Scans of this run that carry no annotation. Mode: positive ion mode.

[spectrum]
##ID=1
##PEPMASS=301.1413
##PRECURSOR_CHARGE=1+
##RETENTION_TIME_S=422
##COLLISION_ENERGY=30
m/e,height
106.065,0.6
301.143,100.0

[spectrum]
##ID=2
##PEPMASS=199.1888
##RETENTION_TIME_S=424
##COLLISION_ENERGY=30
m/e,height
74.097,1.3
100.076,0.8
199.189,100.0

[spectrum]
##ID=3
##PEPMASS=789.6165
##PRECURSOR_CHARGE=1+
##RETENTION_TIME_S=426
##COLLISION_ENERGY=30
m/e,height
87.731,3.3
87.738,1.3
197.394,1.1
214.211,0.8
789.616,100.0

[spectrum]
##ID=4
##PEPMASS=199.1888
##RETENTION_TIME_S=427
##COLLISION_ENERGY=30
m/e,height
74.097,1.5
100.076,0.9
199.189,100.0

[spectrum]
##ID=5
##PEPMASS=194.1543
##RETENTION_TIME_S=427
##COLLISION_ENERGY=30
m/e,height
98.060,1.5
104.071,3.8
129.073,1.9
135.044,2.9
194.154,100.0

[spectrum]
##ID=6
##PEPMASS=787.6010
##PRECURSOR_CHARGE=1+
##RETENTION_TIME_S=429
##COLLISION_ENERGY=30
m/e,height
184.074,2.0
196.892,0.9
219.106,0.6
787.600,100.0

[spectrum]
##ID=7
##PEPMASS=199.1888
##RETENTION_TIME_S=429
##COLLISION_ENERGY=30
m/e,height
74.097,1.4
80.948,1.0
83.086,0.7
199.189,100.0

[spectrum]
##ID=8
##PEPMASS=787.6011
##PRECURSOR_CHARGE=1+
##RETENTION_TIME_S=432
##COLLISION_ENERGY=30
m/e,height
184.074,1.4
196.890,1.1
196.912,0.5
787.601,100.0

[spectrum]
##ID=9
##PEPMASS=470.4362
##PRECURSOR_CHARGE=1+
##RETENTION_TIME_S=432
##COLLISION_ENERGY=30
m/e,height
470.436,100.0

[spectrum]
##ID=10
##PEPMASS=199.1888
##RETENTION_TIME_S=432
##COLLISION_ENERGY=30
m/e,height
74.097,1.7
100.076,0.8
199.189,100.0

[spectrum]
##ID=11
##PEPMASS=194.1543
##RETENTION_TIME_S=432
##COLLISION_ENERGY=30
m/e,height
98.060,1.5
104.071,3.6
129.073,1.3
135.044,3.4
194.154,100.0

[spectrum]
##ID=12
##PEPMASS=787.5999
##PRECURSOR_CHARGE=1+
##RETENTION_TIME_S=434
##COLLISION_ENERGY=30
m/e,height
184.074,1.9
196.890,0.9
196.909,0.6
214.194,1.5
214.219,0.8
787.601,100.0

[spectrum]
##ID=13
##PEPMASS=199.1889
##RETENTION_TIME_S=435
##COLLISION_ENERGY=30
m/e,height
74.096,1.6
199.189,100.0

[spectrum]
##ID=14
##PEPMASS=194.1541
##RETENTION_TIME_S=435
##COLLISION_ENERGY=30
m/e,height
98.060,1.5
104.071,2.1
129.073,1.0
135.044,2.5
194.154,100.0

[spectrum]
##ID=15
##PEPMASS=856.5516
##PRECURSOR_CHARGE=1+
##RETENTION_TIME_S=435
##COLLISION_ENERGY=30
m/e,height
146.935,23.5
184.074,93.0
219.108,36.0
451.204,21.3
676.646,100.0
694.668,27.6
741.563,22.6

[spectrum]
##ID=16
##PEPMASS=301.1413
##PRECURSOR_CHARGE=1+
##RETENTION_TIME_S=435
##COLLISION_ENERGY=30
m/e,height
301.142,100.0

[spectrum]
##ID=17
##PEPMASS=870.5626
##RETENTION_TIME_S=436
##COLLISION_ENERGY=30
m/e,height
142.930,3.4
304.207,7.7
348.838,3.9
394.172,3.8
405.128,3.5
459.218,18.4
519.239,20.3
531.241,22.5
533.257,34.0
548.274,6.4
591.258,15.0
592.270,27.4
593.275,21.6
842.634,4.1
870.570,100.0

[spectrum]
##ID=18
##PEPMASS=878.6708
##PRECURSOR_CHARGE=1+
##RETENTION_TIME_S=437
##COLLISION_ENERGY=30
m/e,height
74.064,62.5
108.014,49.7
219.846,72.6
523.272,100.0
598.293,63.0
677.323,61.8
826.288,60.7
875.461,69.8

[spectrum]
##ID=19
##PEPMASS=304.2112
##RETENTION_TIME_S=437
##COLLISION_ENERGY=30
m/e,height
107.934,90.3
219.114,100.0

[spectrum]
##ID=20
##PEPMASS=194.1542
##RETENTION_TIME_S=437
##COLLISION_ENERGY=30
m/e,height
98.060,1.3
104.071,2.0
129.073,1.0
135.044,2.2
194.154,100.0

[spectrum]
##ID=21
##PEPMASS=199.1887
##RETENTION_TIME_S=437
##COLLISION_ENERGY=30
m/e,height
74.097,1.5
100.076,0.8
199.189,100.0

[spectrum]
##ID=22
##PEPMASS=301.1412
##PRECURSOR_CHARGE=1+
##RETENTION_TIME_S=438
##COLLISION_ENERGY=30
m/e,height
106.065,0.6
301.142,100.0

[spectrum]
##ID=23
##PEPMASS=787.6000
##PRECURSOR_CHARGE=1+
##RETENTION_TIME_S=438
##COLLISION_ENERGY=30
m/e,height
87.507,3.4
87.514,1.4
184.074,1.8
196.891,0.8
787.601,100.0

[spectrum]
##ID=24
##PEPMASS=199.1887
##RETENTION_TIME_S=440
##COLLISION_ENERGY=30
m/e,height
74.097,1.6
199.189,100.0

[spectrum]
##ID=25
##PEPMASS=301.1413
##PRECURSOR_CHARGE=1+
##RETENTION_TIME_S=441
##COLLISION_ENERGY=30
m/e,height
245.078,0.6
301.142,100.0

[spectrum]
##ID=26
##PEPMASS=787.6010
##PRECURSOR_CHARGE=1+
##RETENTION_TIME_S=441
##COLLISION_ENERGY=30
m/e,height
87.507,3.4
87.514,1.3
184.073,0.7
196.890,1.2
787.600,100.0

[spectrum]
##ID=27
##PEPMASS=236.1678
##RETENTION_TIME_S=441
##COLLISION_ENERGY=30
m/e,height
104.071,100.0
133.104,13.5
135.084,8.4
141.001,6.9
171.120,18.2
219.048,31.4
236.168,41.8

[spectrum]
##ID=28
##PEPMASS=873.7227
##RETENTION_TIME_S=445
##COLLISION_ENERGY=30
m/e,height
262.253,7.5
263.259,3.4
280.264,6.3
281.267,3.2
459.218,3.5
460.222,10.2
461.227,9.8
462.235,5.2
520.242,3.3
533.255,20.9
534.258,57.0
535.261,46.9
592.268,6.0
593.274,44.8
594.278,100.0
595.282,75.9
675.649,3.8
693.660,18.2
711.670,7.2

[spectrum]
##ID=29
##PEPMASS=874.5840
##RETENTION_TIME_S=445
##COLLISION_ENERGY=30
m/e,height
262.253,5.7
263.258,4.9
280.264,5.3
281.267,5.1
460.222,5.1
461.226,7.3
462.232,5.4
533.255,7.8
534.258,30.8
535.261,43.3
536.264,25.1
593.273,17.9
594.277,64.0
595.281,100.0
596.285,59.7
676.652,4.3
693.659,6.8
694.662,24.0
712.672,11.1
874.583,58.2

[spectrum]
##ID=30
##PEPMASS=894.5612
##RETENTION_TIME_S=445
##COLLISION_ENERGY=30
m/e,height
539.242,65.7
540.245,100.0
555.226,6.3
556.229,4.7
597.489,5.3
615.255,16.0
616.260,20.5
894.549,63.7

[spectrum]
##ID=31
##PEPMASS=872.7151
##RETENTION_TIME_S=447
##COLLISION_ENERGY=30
m/e,height
459.218,5.9
460.222,9.5
461.230,4.8
520.243,3.0
533.255,37.8
534.258,57.9
592.268,17.8
593.274,84.1
594.279,100.0

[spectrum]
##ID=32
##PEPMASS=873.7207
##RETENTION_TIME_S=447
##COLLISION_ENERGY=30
m/e,height
460.222,6.7
461.227,6.6
462.233,3.4
533.255,15.6
534.258,41.8
535.261,34.2
592.268,5.4
593.274,41.9
594.278,100.0
595.282,77.9
693.660,4.4

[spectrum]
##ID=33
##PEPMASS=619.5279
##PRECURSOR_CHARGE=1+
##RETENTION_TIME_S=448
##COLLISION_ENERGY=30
m/e,height
154.874,1.1
619.528,100.0

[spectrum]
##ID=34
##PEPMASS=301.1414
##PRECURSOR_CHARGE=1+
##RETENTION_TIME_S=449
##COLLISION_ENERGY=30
m/e,height
106.065,0.7
301.142,100.0

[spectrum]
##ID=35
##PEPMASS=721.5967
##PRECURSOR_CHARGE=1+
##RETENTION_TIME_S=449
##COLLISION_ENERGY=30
m/e,height
212.873,0.7
721.596,100.0

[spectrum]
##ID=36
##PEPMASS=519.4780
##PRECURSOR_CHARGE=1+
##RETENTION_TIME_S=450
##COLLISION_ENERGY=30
m/e,height
129.863,1.0
129.875,0.5
519.477,100.0

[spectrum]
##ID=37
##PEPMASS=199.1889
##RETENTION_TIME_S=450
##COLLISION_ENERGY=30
m/e,height
74.096,1.6
100.076,0.8
199.189,100.0

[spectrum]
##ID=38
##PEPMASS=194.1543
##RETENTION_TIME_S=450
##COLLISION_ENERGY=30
m/e,height
98.060,1.2
104.071,3.2
129.073,1.6
135.044,2.8
194.154,100.0

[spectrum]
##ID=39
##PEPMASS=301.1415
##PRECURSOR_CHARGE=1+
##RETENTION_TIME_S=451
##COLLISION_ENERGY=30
m/e,height
106.065,0.6
301.142,100.0

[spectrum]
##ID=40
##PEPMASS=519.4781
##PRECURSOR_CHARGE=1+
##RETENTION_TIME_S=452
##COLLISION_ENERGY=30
m/e,height
129.863,0.9
519.477,100.0

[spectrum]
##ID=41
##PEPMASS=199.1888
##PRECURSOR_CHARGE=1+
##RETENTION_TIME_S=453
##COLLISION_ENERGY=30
m/e,height
74.096,1.5
100.076,0.8
199.189,100.0

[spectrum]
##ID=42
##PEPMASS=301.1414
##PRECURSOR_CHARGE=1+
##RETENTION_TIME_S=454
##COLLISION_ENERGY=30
m/e,height
301.142,100.0

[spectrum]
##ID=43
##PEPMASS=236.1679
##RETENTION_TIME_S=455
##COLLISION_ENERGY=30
m/e,height
104.071,100.0
133.104,14.3
135.084,8.0
141.000,6.4
171.120,19.6
219.048,31.7
236.168,46.2

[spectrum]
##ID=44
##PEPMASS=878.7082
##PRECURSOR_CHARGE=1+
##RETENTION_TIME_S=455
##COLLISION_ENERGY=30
m/e,height
97.630,3.4
97.637,1.2
213.141,2.4
219.664,1.3
878.706,100.0

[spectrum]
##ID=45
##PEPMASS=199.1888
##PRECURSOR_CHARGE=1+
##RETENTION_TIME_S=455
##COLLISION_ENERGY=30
m/e,height
74.096,1.4
80.948,0.9
100.076,0.7
199.189,100.0

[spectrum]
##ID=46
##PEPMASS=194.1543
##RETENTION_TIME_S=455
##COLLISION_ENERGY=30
m/e,height
98.060,1.7
104.071,3.4
129.073,1.5
135.044,2.9
194.154,100.0

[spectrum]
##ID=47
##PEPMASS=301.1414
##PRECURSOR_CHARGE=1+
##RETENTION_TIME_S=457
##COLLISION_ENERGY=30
m/e,height
220.188,0.5
301.142,100.0

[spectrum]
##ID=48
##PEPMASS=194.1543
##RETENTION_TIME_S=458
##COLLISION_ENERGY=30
m/e,height
98.060,1.7
104.071,3.3
129.073,1.6
135.044,2.6
194.154,100.0

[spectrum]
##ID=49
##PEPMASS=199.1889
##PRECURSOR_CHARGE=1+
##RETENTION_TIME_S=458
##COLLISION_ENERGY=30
m/e,height
74.097,1.6
80.948,0.6
199.189,100.0

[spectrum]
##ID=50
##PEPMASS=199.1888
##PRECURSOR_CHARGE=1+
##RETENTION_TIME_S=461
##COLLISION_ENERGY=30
m/e,height
74.097,1.2
199.189,100.0

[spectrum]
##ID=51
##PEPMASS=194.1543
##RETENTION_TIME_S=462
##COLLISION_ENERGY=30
m/e,height
98.060,1.3
104.071,5.3
129.073,2.8
135.044,2.9
194.154,100.0

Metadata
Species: Arabidopsis thaliana
MS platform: Thermo Q Exactive HF hybrid Orbitrap
This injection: method: lipidomics, CSH C18, positive mode; material: plant tissue
Study: Arabidopsis Nit1 knockout metabolomics
